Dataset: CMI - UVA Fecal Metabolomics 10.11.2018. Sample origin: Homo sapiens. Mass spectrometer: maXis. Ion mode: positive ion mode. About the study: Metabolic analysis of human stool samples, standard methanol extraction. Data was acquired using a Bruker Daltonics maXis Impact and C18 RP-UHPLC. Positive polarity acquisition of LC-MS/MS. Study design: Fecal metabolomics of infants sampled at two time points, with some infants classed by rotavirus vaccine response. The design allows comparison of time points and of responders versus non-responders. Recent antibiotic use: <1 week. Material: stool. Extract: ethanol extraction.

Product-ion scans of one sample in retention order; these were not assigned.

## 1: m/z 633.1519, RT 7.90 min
91.0573 9
123.0433 8
133.0896 7
211.0101 7
223.0623 8
227.0445 8
299.0799 8
301.0593 10
356.0751 13
357.0706 9
359.0344 8
373.1092 12
631.4457 7
633.1473 100

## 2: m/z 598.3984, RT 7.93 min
133.0830 6
158.0506 6
177.1208 6
191.1851 5
275.0188 5
285.1674 5
299.0596 6
302.7924 5
355.0756 7
363.6901 5
397.7718 6
510.6646 5
550.1589 6
598.3985 100

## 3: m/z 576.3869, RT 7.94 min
86.1056 3
99.1201 3
115.9644 3
133.0871 4
166.0862 3
215.8944 3
221.1297 4
233.1539 5
239.1025 3
261.1086 4
524.2476 3
567.6948 3
573.3220 3
576.3850 100

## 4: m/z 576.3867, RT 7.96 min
87.0470 6
101.0194 5
155.1096 6
159.0797 5
164.0448 5
177.1148 8
206.1336 6
262.1279 6
270.8537 5
331.8232 6
337.1127 10
557.0830 6
574.4324 6
576.3848 100

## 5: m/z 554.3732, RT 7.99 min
89.0581 6
95.0859 5
118.0871 6
122.1041 7
171.1074 5
196.0593 7
234.1273 5
296.3274 5
335.2206 5
338.1073 6
464.2542 5
472.4914 6
551.3589 5
554.3707 100

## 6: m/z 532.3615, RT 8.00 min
89.0584 7
100.0769 5
118.0849 6
123.0420 8
134.1062 5
184.1399 5
224.0995 5
233.1145 5
239.8940 7
270.2256 6
329.1647 5
385.7001 6
528.6465 5
532.3621 100

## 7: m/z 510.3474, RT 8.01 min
89.0575 9
97.0633 5
109.1011 4
133.0859 7
147.0702 4
149.9930 3
173.1324 4
192.7668 4
209.0302 4
282.2891 4
377.3830 4
423.2616 4
435.1828 3
510.3442 100

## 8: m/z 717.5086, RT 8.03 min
81.0350 36
117.0929 100
186.1233 75
215.1447 37
371.2445 26
389.2477 59
447.2899 90
505.3468 50
506.3397 29
563.3844 48
619.4007 31
621.4158 31
679.4502 30
680.4764 25

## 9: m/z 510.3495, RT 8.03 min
101.0741 10
131.0834 16
139.1105 8
160.9772 8
164.0605 8
178.0108 11
211.1920 8
227.1272 8
233.0861 9
245.0356 8
337.3133 10
366.1463 9
368.6632 8
510.3483 100

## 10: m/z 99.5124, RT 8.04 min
78.9995 10
88.0047 100
89.0023 16
89.9990 7
93.0001 10
97.0095 56
98.0039 15

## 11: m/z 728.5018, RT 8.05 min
81.0321 5
117.0897 7
137.1085 7
175.1376 8
177.1182 5
204.1558 4
233.1754 4
447.2985 8
505.3294 4
563.3840 4
621.3455 3
621.4234 5
721.0953 4
728.4976 100

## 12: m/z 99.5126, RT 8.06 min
78.9994 12
79.9939 5
88.0041 51
89.0023 19
97.0099 100
98.0055 10

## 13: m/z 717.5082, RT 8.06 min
81.0315 52
101.0946 30
137.1058 30
157.1069 32
175.1342 63
186.1250 65
233.1762 51
244.1630 38
331.2117 30
389.2461 51
447.3011 70
505.3379 100
563.3777 42
621.4135 29

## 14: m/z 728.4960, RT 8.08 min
81.0337 5
87.0435 4
99.0801 5
108.0897 4
115.0761 7
117.0908 8
139.0721 5
157.1038 7
186.1245 3
195.1479 4
267.9248 4
389.2897 4
506.3337 5
728.4930 100

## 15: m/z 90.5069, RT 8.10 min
88.0041 100

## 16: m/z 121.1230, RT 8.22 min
92.9458 85
95.0504 67
105.0448 100
121.1224 75

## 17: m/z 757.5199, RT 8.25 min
81.0716 3
118.0969 3
140.0851 4
143.9859 3
175.1330 3
225.0002 4
234.9872 3
335.1900 3
420.7374 3
447.2873 3
487.3251 5
545.3755 3
584.7961 3
757.5197 100

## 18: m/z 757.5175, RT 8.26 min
101.0869 2
117.0917 3
121.0650 2
157.1029 3
157.1217 3
170.9779 2
206.1424 4
216.1773 2
244.1775 2
359.1574 2
367.3032 2
447.2941 3
561.3618 2
757.5197 100

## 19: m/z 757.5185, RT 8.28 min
99.0447 3
99.0811 2
125.1371 2
127.0836 2
146.9142 2
157.1012 2
313.1953 3
337.1175 2
367.0850 2
397.3875 2
447.2901 3
563.3727 3
621.4231 3
757.5175 100

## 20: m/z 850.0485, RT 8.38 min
227.9261 10
239.1715 5
248.9209 6
250.9136 5
284.8230 6
286.8556 5
337.1146 6
543.9603 12
563.9708 7
675.9891 8
676.9872 5
693.9919 6
808.0005 100
809.0118 21

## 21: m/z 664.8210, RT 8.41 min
87.0461 25
99.0828 14
108.0878 49
115.0755 26
117.0903 100
137.1100 20
146.1114 11
157.1230 20
175.1269 12
233.1763 13
234.1803 12
264.0582 12
352.7296 12
359.0255 19

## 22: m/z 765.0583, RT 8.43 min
87.0438 28
99.0796 41
108.0857 100
115.0751 56
117.0906 81
137.1068 69
157.1216 37
166.1271 16
175.1340 64
199.9901 15
204.1554 36
215.1688 12
233.1752 34
367.2740 16

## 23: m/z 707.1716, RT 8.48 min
99.0503 14
223.0613 13
225.0410 28
250.9806 11
270.9474 12
300.0625 21
346.9770 12
357.0860 15
365.1332 13
373.0825 15
432.0869 13
704.7353 13
705.5543 12
707.1745 100

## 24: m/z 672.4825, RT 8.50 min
81.0314 45
87.0435 95
99.0821 44
101.0985 30
108.0854 76
115.0733 48
117.0923 100
137.1066 46
175.1373 44
186.1211 29
195.1499 40
215.1472 29
389.2491 31
505.3343 32

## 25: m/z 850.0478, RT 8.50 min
97.1019 5
99.0819 7
162.9618 9
191.0778 5
225.9322 6
227.9312 6
245.9397 8
342.8977 5
655.9756 6
675.9736 12
682.3931 7
786.0650 6
808.0013 100
808.9979 12

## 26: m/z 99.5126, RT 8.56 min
78.9987 7
83.9957 24
88.0044 25
97.0093 100
97.0784 6
98.0074 20

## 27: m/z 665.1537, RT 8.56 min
87.0441 44
101.0955 40
108.0868 84
115.0748 44
116.0778 24
117.0901 100
137.1023 17
157.1201 24
175.1345 58
204.1545 20
233.1723 22
505.3454 14
663.4700 16
663.5574 16

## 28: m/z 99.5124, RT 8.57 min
79.0001 15
83.9982 12
84.9461 8
88.0053 71
89.0018 22
97.0114 100
97.9998 9

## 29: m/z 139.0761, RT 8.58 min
79.0190 10
95.0811 10
99.0789 11
106.0427 5
116.9734 46
121.9394 8
126.9667 6
139.0745 100

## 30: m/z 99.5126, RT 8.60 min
78.9985 16
88.0047 46
97.0087 100
98.0005 7

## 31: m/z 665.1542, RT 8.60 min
87.0431 41
99.0787 22
101.0969 22
108.0858 75
115.0755 47
117.0913 100
137.1064 31
157.1189 13
166.1288 11
175.1325 57
233.1761 35
234.1861 19
349.2577 11
663.4517 16

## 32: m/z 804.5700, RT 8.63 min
81.0315 66
99.0804 46
117.0914 85
175.1336 56
186.1234 100
215.1466 72
244.1685 47
389.2530 68
447.2982 95
505.3371 69
563.3779 68
621.4174 89
679.4556 61
795.5439 43

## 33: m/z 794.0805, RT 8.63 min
87.0449 23
99.0806 34
101.0951 25
102.0977 12
108.0866 74
115.0755 40
117.0912 100
137.1090 47
159.1413 20
166.1275 34
175.1327 57
204.1531 13
233.1750 26
291.2238 17

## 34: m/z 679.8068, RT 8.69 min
81.0309 54
99.0801 32
186.1249 52
215.1467 35
244.1702 42
337.1066 77
365.1397 100
380.2454 31
381.2514 23
389.2532 24
467.8144 28
496.3290 24
503.3164 29
505.3356 45

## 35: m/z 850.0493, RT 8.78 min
108.0881 7
115.0728 6
228.9149 7
236.9620 8
241.9459 6
245.9372 12
280.2613 7
299.9253 5
563.9791 6
808.0069 100
808.9949 11
845.5720 11
846.0782 13
850.0596 6

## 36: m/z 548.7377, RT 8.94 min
79.0637 14
87.0435 52
95.0113 10
99.0807 19
101.0938 10
108.0858 79
115.0756 26
117.0899 100
118.0944 18
137.1116 10
157.1216 11
175.1354 38
291.2197 13
471.9864 11

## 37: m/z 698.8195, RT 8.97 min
81.0305 47
117.0903 57
157.1076 51
244.1632 50
331.2111 47
351.2304 60
371.2449 49
438.2932 100
447.2923 63
467.3130 53
496.3328 58
496.8362 49
505.3371 79
612.4205 45

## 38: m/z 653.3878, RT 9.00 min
133.0625 5
137.0566 8
181.0813 7
190.9019 11
214.0011 6
227.0936 7
231.0171 5
231.1362 5
243.0846 7
271.1218 9
337.1039 77
338.1036 28
637.5164 7
653.3885 100

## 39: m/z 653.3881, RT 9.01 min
81.0284 6
95.0851 7
117.0924 6
132.1041 7
170.0533 6
175.1406 6
194.0043 6
199.0540 6
323.1599 6
337.1083 73
338.1026 7
565.3878 7
608.4044 8
653.3857 100

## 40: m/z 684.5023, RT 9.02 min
79.0645 10
87.0428 13
88.0515 8
99.0797 30
101.0981 7
108.0867 20
115.0746 11
117.0910 100
137.1059 10
166.1323 7
175.1333 38
233.1819 20
282.2813 11
666.6326 7

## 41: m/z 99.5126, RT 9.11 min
78.8817 12
78.9976 34
83.0261 8
83.0486 8
83.0867 10
84.9448 7
88.0044 100
89.0031 43
97.0106 83
98.0067 39

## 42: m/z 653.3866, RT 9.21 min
105.0387 4
117.0939 7
123.0418 4
123.0523 4
162.1102 4
241.8951 4
267.1150 4
280.2675 5
284.8290 5
302.2111 5
337.1069 86
338.1105 21
636.6072 12
653.3875 100

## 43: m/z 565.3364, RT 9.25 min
87.0461 7
101.0973 5
108.0862 8
117.0946 7
281.2952 6
282.2841 19
299.3117 8
309.3204 7
310.3103 10
311.3111 10
327.3477 7
328.3390 6
563.4016 6
565.3403 100

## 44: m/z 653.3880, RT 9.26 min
129.0679 4
137.0968 4
183.0652 4
225.1117 5
227.1217 6
229.1950 4
280.2715 4
311.1796 5
337.1068 63
338.1108 27
492.3734 5
636.5936 15
637.6085 4
653.3894 100

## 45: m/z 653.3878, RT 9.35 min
164.0653 4
168.0810 4
207.1847 5
211.2104 4
216.0298 5
225.0457 4
243.1206 5
244.1651 5
251.2668 4
333.2574 5
337.1061 68
338.1105 12
636.5981 9
653.3862 100

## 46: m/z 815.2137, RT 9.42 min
147.0609 21
149.0432 31
167.0585 25
225.0442 45
239.0953 38
240.0953 21
265.2718 21
281.0490 19
285.0140 22
299.0649 100
355.0736 88
356.0636 36
357.0662 22
813.6694 24

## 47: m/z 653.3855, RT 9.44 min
97.1026 3
123.0448 4
155.0652 3
164.0677 3
170.0923 4
193.0848 3
208.0379 3
287.1104 3
315.1826 4
337.1066 55
338.1078 13
395.1783 3
607.4032 3
653.3949 100

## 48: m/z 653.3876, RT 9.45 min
123.1161 5
171.0103 3
249.1252 4
286.1445 4
329.1674 4
337.1050 76
338.1172 11
339.1097 4
607.3789 3
649.5400 9
650.4496 3
651.4128 4
651.4514 4
653.3876 100

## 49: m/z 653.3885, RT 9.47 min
116.0835 4
123.0410 3
138.0612 3
170.0871 3
182.1343 3
312.1999 4
315.1451 4
337.1052 56
338.1085 27
339.1147 4
403.1908 4
650.4448 4
651.5605 3
653.3885 100

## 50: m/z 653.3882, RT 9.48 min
113.0619 4
137.1095 5
161.0137 4
184.0676 4
189.1266 4
265.1782 4
269.1428 4
337.1045 48
338.1085 9
351.1947 6
447.2253 4
497.2414 4
607.3864 6
653.3846 100

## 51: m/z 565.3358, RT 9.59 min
155.0339 3
254.2924 3
266.2916 3
278.8458 3
281.2939 4
282.2838 6
284.2949 7
309.3304 3
310.3165 12
327.3336 5
404.2305 4
525.6785 3
550.5504 6
565.3373 100

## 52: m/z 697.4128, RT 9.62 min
87.0433 5
97.0975 5
109.0662 5
136.1199 5
196.9796 5
206.1413 5
227.0246 5
271.1171 11
319.2026 5
400.9826 5
525.5401 5
625.3181 5
694.9553 6
697.4108 100

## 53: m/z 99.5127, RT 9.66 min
78.9992 19
88.0042 35
89.0126 10
97.0101 100
98.0080 29

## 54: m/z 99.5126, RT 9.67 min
78.9996 53
83.0503 7
87.9864 24
88.0048 100
89.0034 25
97.0107 98
98.0033 32

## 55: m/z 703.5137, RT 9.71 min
83.0832 9
87.0433 15
99.0812 28
108.0863 46
115.0775 28
117.0914 100
137.1089 15
149.0458 10
157.1212 7
175.1341 18
176.1409 9
195.1533 8
233.1765 6
365.1332 14

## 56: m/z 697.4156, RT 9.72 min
87.0464 8
89.0594 5
117.0909 4
132.1046 11
140.0828 6
155.0339 5
189.1716 5
191.0637 5
227.0952 4
239.0425 4
244.0279 4
452.8242 4
631.7162 4
697.4139 100

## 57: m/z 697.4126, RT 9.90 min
77.0217 4
97.0644 5
125.0618 5
150.9868 5
167.0606 4
167.1299 5
170.0971 4
208.9124 4
234.0543 5
250.1857 5
323.1248 5
341.1556 4
649.0361 5
697.4142 100

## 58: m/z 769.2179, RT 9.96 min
87.0434 37
97.0641 21
101.0975 22
108.0855 54
117.0900 100
137.1075 22
157.1255 20
175.1358 25
176.7929 21
195.1507 36
233.1706 42
253.8447 19
291.2183 21
447.2852 24

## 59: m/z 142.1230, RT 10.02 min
100.1104 12
101.0738 13
115.9641 17
116.9723 15
118.9678 9
121.9650 24
125.0717 11
126.9675 9
133.9787 9
142.1216 100
